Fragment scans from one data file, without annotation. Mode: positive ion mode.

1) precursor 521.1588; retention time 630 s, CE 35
[345.1379,100 345.1593,5]

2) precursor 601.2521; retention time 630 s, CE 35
[312.1300,100]

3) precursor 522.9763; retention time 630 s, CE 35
[443.0363,100 443.0670,6]

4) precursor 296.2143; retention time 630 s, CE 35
[88.0758,8 98.0965,27 100.0757,5 113.0597,16 114.0913,5 116.0706,51 156.0112,5 158.1175,100 159.1209,8 175.0787,6 198.0217,4 200.0351,15 236.0918,4 238.1723,54 250.9695,6 252.9852,21 255.9725,9 267.9855,7 268.9796,8 270.9959,9 273.0647,6 273.9839,8 278.1376,6 279.1332,5 287.2089,5]

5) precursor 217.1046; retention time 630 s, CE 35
[157.1015,8 165.9711,4 171.1169,9 172.0758,5 173.0201,6 175.0751,5 175.1119,6 176.9719,15 176.9871,5 183.9819,8 189.1013,8 189.1275,5 193.9898,39 194.0021,10 194.9737,38 194.9973,13 198.1124,7 199.0965,7 199.1119,18 200.0709,6 202.0727,5 206.9977,10 208.0143,7 212.0003,13 212.9845,100 213.0070,30]

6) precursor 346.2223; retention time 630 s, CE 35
[107.0856,4 121.1012,12 125.0961,4 149.0960,11 167.1065,23 185.1170,7 187.1075,7 213.0757,4 215.1023,8 229.1183,4 251.1276,24 269.1382,100 270.1417,10 286.0244,5 323.0083,4 328.2049,11 329.2069,8]

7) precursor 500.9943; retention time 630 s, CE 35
[269.9655,9 269.9839,6 420.1118,8 422.0191,61 422.0562,100 439.0257,4 439.0643,6 440.0282,6 440.9842,7 441.0239,11]

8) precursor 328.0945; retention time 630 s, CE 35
[89.0605,22 133.0878,100 167.1097,16 177.1155,32 206.0506,76 206.0622,22 221.1435,20 224.0506,20 224.0646,46 239.1547,23 249.0067,28 249.0233,58 251.1342,13 269.1456,19 269.9632,18 269.9817,35 283.1634,11 283.1832,34 285.9346,12 285.9549,22 286.9366,29 286.9577,58 287.9303,13 287.9511,19 287.9726,46 287.9931,86 303.9441,17 303.9662,33 304.9460,42 304.9692,85 305.9399,17 305.9648,24 305.9837,12 306.0044,15 310.0254,15 328.0961,13]

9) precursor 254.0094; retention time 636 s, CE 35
[173.9681,100 174.9551,7]

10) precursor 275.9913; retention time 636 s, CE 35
[195.9846,100 196.9393,6]

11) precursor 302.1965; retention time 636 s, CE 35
[79.0556,39 81.0713,100 85.0299,16 95.0873,11 100.0858,7 123.0831,10 141.0944,75 144.1054,17 145.0530,23 159.1057,54 225.1049,24 225.1191,25 244.1181,25 244.1341,25 257.1440,5 273.9905,13 274.0093,13 284.0843,5 284.1024,6 284.1205,5 286.0584,12 286.0792,12]

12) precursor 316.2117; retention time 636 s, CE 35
[85.0298,7 95.0872,100 96.0886,6 109.1033,7 113.0983,84 145.0528,8 155.1104,24 183.0515,5 195.1436,7 195.1544,8 257.0385,6 257.0557,6 258.0208,8 258.0380,9 258.1329,8 258.1501,7 271.0872,9 271.1058,8 273.9952,5 274.0679,17 274.0868,18 275.0482,8 275.0672,9 293.9642,4 298.1177,6 298.1350,9 298.1541,6 299.0885,6 299.1116,7]
